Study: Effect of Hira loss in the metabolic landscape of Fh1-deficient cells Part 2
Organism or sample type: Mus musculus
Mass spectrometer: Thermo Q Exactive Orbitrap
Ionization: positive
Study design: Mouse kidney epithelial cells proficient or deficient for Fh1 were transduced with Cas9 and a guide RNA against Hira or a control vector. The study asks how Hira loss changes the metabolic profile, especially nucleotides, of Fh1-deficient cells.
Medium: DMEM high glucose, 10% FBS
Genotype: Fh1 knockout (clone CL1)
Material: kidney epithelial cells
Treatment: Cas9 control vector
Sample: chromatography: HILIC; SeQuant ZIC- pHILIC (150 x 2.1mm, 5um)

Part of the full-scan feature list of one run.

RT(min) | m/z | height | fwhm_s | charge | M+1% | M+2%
1.44 | 604.353 | 4.8e6 | 10 | 1 | 27 | -
1.44 | 648.379 | 4.4e6 | 10 | 1 | 28 | -
1.44 | 183.078 | 2.1e6 | 8 | - | - | -
1.44 | 520.332 | 2.1e6 | 10 | 1 | 19 | -
1.44 | 224.185 | 1.9e6 | 9 | - | - | -
1.44 | 329.153 | 1.8e6 | 18 | 1 | 30 | -
1.44 | 376.175 | 1.6e6 | 9 | - | - | -
1.44 | 288.253 | 1.5e6 | 11 | - | - | -
1.46 | 251.185 | 1.0e7 | 8 | 1 | 15 | -
1.46 | 496.339 | 7.9e6 | 11 | 1 | 28 | 5
1.46 | 163.075 | 7.1e6 | 9 | 1 | 12 | -
1.46 | 516.301 | 4.8e6 | 8 | 1 | 26 | -
1.46 | 358.222 | 4.3e6 | 13 | 1 | 20 | -
1.46 | 494.324 | 4.1e6 | 10 | 1 | 27 | -
1.46 | 192.138 | 3.6e6 | 9 | - | - | -
1.46 | 476.306 | 2.3e6 | 9 | 1 | 24 | -
1.46 | 204.105 | 2.3e6 | 6 | - | - | -
1.46 | 482.360 | 2.0e6 | 10 | - | - | -
1.46 | 564.358 | 1.5e6 | 11 | - | - | -
1.48 | 472.275 | 4.2e6 | 8 | 1 | 18 | -
1.48 | 432.280 | 2.8e6 | 9 | 1 | 24 | -
1.48 | 191.128 | 2.7e6 | 6 | - | - | -
1.50 | 193.143 | 1.9e7 | 6 | 1 | 8 | 2
1.50 | 344.227 | 5.5e6 | 5 | 1 | 15 | -
1.50 | 179.128 | 4.0e6 | 5 | - | - | -
1.50 | 388.254 | 3.8e6 | 6 | - | - | -
1.50 | 343.295 | 3.4e6 | 6 | 1 | 27 | -
1.50 | 428.249 | 3.3e6 | 5 | - | - | -
1.50 | 117.091 | 2.1e6 | 6 | - | - | -
1.53 | 190.089 | 1.9e7 | 5 | 1 | 8 | -
1.53 | 239.149 | 8.5e6 | 5 | - | - | -
1.53 | 300.201 | 7.6e6 | 5 | - | - | -
1.53 | 239.139 | 4.2e6 | 8 | - | - | -
1.53 | 210.170 | 3.7e6 | 5 | - | - | -
1.53 | 283.175 | 3.0e6 | 4 | - | - | -
1.53 | 165.112 | 2.8e6 | 5 | - | - | -
1.53 | 314.180 | 2.4e6 | 5 | - | - | -
1.53 | 384.222 | 1.8e6 | 5 | - | - | -
1.55 | 176.074 | 5.2e7 | 5 | - | - | -
1.55 | 144.065 | 3.8e6 | 8 | - | - | -
1.55 | 163.061 | 2.4e6 | 6 | - | - | -
1.55 | 164.054 | 1.5e6 | 6 | - | - | -
1.57 | 110.065 | 9.5e6 | 8 | 1 | 8 | -
1.59 | 185.097 | 1.3e7 | 9 | 1 | 10 | -
1.59 | 123.096 | 2.3e6 | 8 | - | - | -
1.61 | 220.118 | 8.8e7 | 9 | 1 | 10 | 1
1.61 | 171.113 | 1.8e7 | 10 | 1 | 9 | -
1.61 | 190.107 | 6.0e6 | 18 | 1 | 9 | -
1.61 | 242.100 | 4.6e6 | 9 | 1 | 11 | -
1.61 | 148.043 | 3.3e6 | 10 | 1 | 6 | -
1.61 | 151.096 | 3.0e6 | 13 | 1 | 7 | -
1.61 | 315.174 | 2.0e6 | 24 | 1 | 26 | -
1.61 | 202.107 | 1.8e6 | 9 | - | - | -
1.61 | 176.038 | 1.7e6 | 11 | - | - | -
1.63 | 146.027 | 2.1e7 | 10 | 1 | 5 | 4
1.63 | 232.154 | 5.9e6 | 9 | 1 | 11 | -
1.63 | 198.087 | 1.7e6 | 11 | - | - | -
1.65 | 369.351 | 6.0e6 | 20 | 1 | 30 | 4
1.67 | 114.091 | 2.7e6 | 8 | 1 | 7 | -
1.69 | 104.071 | 6.4e6 | 26 | - | - | -
1.71 | 298.097 | 8.9e6 | 11 | 1 | 12 | 4
1.71 | 134.081 | 4.0e6 | 13 | 1 | 6 | -
1.78 | 212.095 | 9.5e7 | 28 | 1 | 7 | 5
1.78 | 194.084 | 6.2e6 | 28 | - | - | -
1.82 | 234.077 | 4.5e6 | 35 | 1 | 8 | 5
1.84 | 146.165 | 3.7e6 | 24 | 1 | 8 | -
1.86 | 219.097 | 1.9e6 | 13 | 1 | 10 | -
1.94 | 185.128 | 2.2e6 | 41 | - | - | -
1.99 | 176.074 | 3.3e6 | 8 | - | - | -
2.01 | 170.081 | 4.2e6 | 9 | - | - | -
2.05 | 166.086 | 2.4e6 | 7 | - | - | -
2.09 | 204.123 | 4.3e6 | 24 | 1 | 9 | -
2.17 | 166.086 | 2.9e6 | 8 | - | - | -
2.19 | 123.055 | 6.0e6 | 33 | 1 | 8 | -
2.22 | 170.081 | 7.3e6 | 13 | - | - | -
2.51 | 124.087 | 1.3e7 | 4 | - | - | -
2.66 | 124.087 | 3.2e7 | 10 | 1 | 7 | -
2.68 | 496.340 | 3.7e6 | 6 | 1 | 29 | -
2.68 | 522.355 | 2.8e6 | 6 | 1 | 28 | -
2.68 | 502.293 | 1.7e6 | 6 | 1 | 37 | -
2.70 | 162.058 | 5.7e7 | 4 | - | - | -
2.70 | 176.074 | 2.3e7 | 5 | 1 | 8 | 4
2.70 | 239.139 | 1.6e7 | 6 | 1 | 12 | -
2.70 | 134.081 | 8.7e6 | 5 | 1 | 5 | -
2.70 | 202.180 | 2.7e6 | 5 | - | - | -
2.70 | 494.324 | 2.3e6 | 6 | 1 | 28 | -
2.70 | 122.096 | 1.8e6 | 5 | - | - | -
2.72 | 298.097 | 8.3e7 | 5 | 1 | 11 | -
2.72 | 146.027 | 6.3e7 | 5 | 1 | 5 | 5
2.72 | 123.055 | 3.3e7 | 5 | 1 | 7 | -
2.72 | 185.097 | 1.8e7 | 4 | 1 | 9 | -
2.72 | 326.378 | 1.5e7 | 5 | 1 | 24 | -
2.72 | 406.202 | 1.4e7 | 6 | 1 | 28 | 3
2.72 | 110.065 | 1.2e7 | 4 | 1 | 8 | -
2.72 | 118.086 | 1.2e7 | 5 | 1 | 6 | 33
2.72 | 144.066 | 6.3e6 | 8 | - | - | -
2.72 | 332.331 | 4.5e6 | 8 | 1 | 24 | -
2.72 | 229.155 | 4.3e6 | 8 | - | - | -
2.72 | 176.038 | 4.3e6 | 4 | - | - | -
2.72 | 355.063 | 4.2e6 | 4 | - | - | -
2.72 | 228.123 | 3.5e6 | 5 | - | - | -
2.72 | 136.062 | 3.4e6 | 5 | - | - | -
2.72 | 100.022 | 3.0e6 | 4 | - | - | -
2.72 | 104.071 | 2.7e6 | 5 | - | - | -
2.72 | 160.043 | 2.4e6 | 4 | - | - | -
2.72 | 209.102 | 2.1e6 | 4 | 1 | 8 | -
2.72 | 246.170 | 1.6e6 | 4 | - | - | -
2.74 | 150.112 | 6.6e6 | 6 | - | - | -
2.74 | 271.074 | 2.7e6 | 5 | - | - | -
2.76 | 170.081 | 2.1e8 | 5 | 1 | 8 | 1
2.76 | 152.071 | 1.7e7 | 5 | 1 | 8 | -
2.76 | 134.060 | 2.6e6 | 4 | - | - | -
2.80 | 171.113 | 5.9e6 | 9 | - | - | -
2.83 | 166.086 | 1.2e7 | 31 | - | - | -
2.83 | 130.050 | 2.2e6 | 10 | 1 | 6 | -
2.85 | 232.154 | 1.5e7 | 9 | 1 | 12 | 1
2.87 | 146.165 | 1.8e6 | 20 | 1 | 8 | -
2.89 | 171.113 | 6.2e6 | 11 | - | - | -
2.89 | 120.081 | 4.8e6 | 13 | - | - | -
2.89 | 304.300 | 4.6e6 | 24 | - | - | -
2.93 | 104.071 | 3.4e6 | 20 | - | - | -
2.95 | 242.100 | 1.5e7 | 11 | 1 | 11 | -
2.95 | 134.027 | 5.2e6 | 13 | 1 | 5 | -
2.95 | 202.107 | 2.8e6 | 11 | 1 | 9 | -
2.97 | 220.118 | 1.5e8 | 11 | 1 | 10 | 1
2.97 | 461.210 | 2.0e6 | 10 | 1 | 20 | 4
3.10 | 150.112 | 3.8e6 | 13 | 1 | 7 | -
3.10 | 104.071 | 3.5e6 | 15 | - | - | -
3.10 | 146.027 | 2.7e6 | 18 | - | - | -
3.18 | 198.087 | 4.8e6 | 13 | 1 | 8 | -
3.18 | 207.113 | 1.8e6 | 13 | - | - | -
3.25 | 132.102 | 3.5e6 | 14 | - | - | -
3.27 | 173.128 | 1.8e6 | 19 | 1 | 8 | 4
3.29 | 136.062 | 2.6e7 | 11 | 1 | 5 | -
3.31 | 166.086 | 1.2e7 | 8 | - | - | -
3.33 | 210.134 | 2.9e7 | 14 | 1 | 9 | 1
3.37 | 132.102 | 4.8e6 | 8 | - | - | -
3.37 | 104.071 | 2.8e6 | 6 | - | - | -
3.45 | 114.066 | 8.1e7 | 13 | 1 | 4 | -
3.45 | 227.125 | 3.8e6 | 9 | 1 | 8 | -
3.45 | 325.154 | 2.6e6 | 11 | 1 | 13 | 5
3.50 | 141.066 | 1.7e6 | 9 | 1 | 9 | -
3.54 | 132.102 | 9.8e6 | 10 | - | - | -
3.56 | 131.049 | 2.1e6 | 5 | - | - | -
3.58 | 149.060 | 2.1e6 | 5 | 1 | 19 | -
3.62 | 171.113 | 1.1e7 | 34 | - | - | -
3.62 | 234.077 | 8.5e6 | 20 | - | - | -
3.62 | 83.060 | 2.7e6 | 8 | - | - | -
3.64 | 166.086 | 5.5e8 | 11 | 1 | 10 | -
3.64 | 120.081 | 2.2e8 | 11 | 1 | 9 | -
3.64 | 103.054 | 1.8e7 | 11 | 1 | 8 | -
3.64 | 132.102 | 1.0e7 | 6 | - | - | -
3.64 | 207.113 | 4.7e6 | 12 | - | - | -
3.64 | 118.065 | 4.1e6 | 10 | 1 | 11 | 13
3.64 | 131.049 | 3.9e6 | 9 | 1 | 9 | -
3.64 | 144.081 | 2.9e6 | 12 | 1 | 15 | -
3.64 | 107.049 | 2.8e6 | 11 | - | - | -
3.64 | 404.218 | 1.7e6 | 19 | - | - | -
3.66 | 149.060 | 4.2e6 | 9 | - | - | -
3.66 | 190.086 | 3.5e6 | 11 | 1 | 13 | -
3.68 | 167.083 | 2.2e6 | 11 | - | - | -
3.75 | 83.060 | 2.8e6 | 19 | - | - | -
3.92 | 86.096 | 4.3e6 | 13 | - | - | -
3.94 | 130.050 | 3.6e6 | 9 | - | - | -
3.96 | 104.071 | 3.2e6 | 24 | - | - | -
4.04 | 171.113 | 8.5e6 | 9 | - | - | -
4.08 | 132.102 | 2.0e8 | 8 | - | - | -
4.08 | 86.096 | 2.3e7 | 6 | - | - | -
4.12 | 162.076 | 4.6e6 | 7 | - | - | -
4.15 | 171.113 | 9.7e6 | 10 | - | - | -
4.15 | 132.096 | 2.6e6 | 14 | - | - | -
4.15 | 370.233 | 2.1e6 | 58 | - | - | -
4.15 | 187.108 | 1.5e6 | 30 | 1 | 11 | -
4.17 | 173.128 | 4.9e6 | 9 | 1 | 10 | -
4.19 | 133.105 | 2.4e7 | 19 | 1 | 3 | 1
4.19 | 219.097 | 7.9e6 | 21 | 1 | 10 | 2
4.19 | 241.079 | 4.7e6 | 18 | 1 | 9 | -
4.21 | 132.102 | 3.5e8 | 16 | 1 | 0 | -
4.23 | 86.096 | 4.5e7 | 5 | - | - | -
4.25 | 173.128 | 4.9e6 | 6 | - | - | -
4.25 | 83.060 | 3.2e6 | 16 | - | - | -
4.25 | 133.099 | 1.5e6 | 18 | - | - | -
4.27 | 171.113 | 9.5e6 | 11 | - | - | -
4.27 | 130.050 | 5.3e6 | 20 | - | - | -
4.27 | 132.107 | 2.4e6 | 21 | - | - | -
4.31 | 204.123 | 4.8e7 | 19 | 1 | 9 | 1
4.31 | 83.060 | 3.1e6 | 11 | - | - | -
4.33 | 162.076 | 3.4e7 | 9 | 1 | 7 | -
4.33 | 119.090 | 2.0e6 | 9 | - | - | -
4.35 | 130.050 | 6.7e6 | 11 | 1 | 7 | 1
4.35 | 116.071 | 1.5e6 | 9 | 1 | 8 | -
4.46 | 150.058 | 5.0e6 | 9 | - | - | -
4.46 | 104.071 | 2.7e6 | 11 | - | - | -
4.46 | 216.098 | 1.6e6 | 14 | - | - | -
4.48 | 171.113 | 9.2e6 | 5 | - | - | -
4.48 | 127.073 | 2.8e6 | 11 | 1 | 2 | -
4.50 | 87.100 | 1.8e6 | 8 | - | - | -
4.54 | 133.032 | 3.5e6 | 7 | - | - | -
4.56 | 118.086 | 9.7e7 | 21 | 1 | 6 | -
4.56 | 189.087 | 2.0e6 | 30 | - | - | -
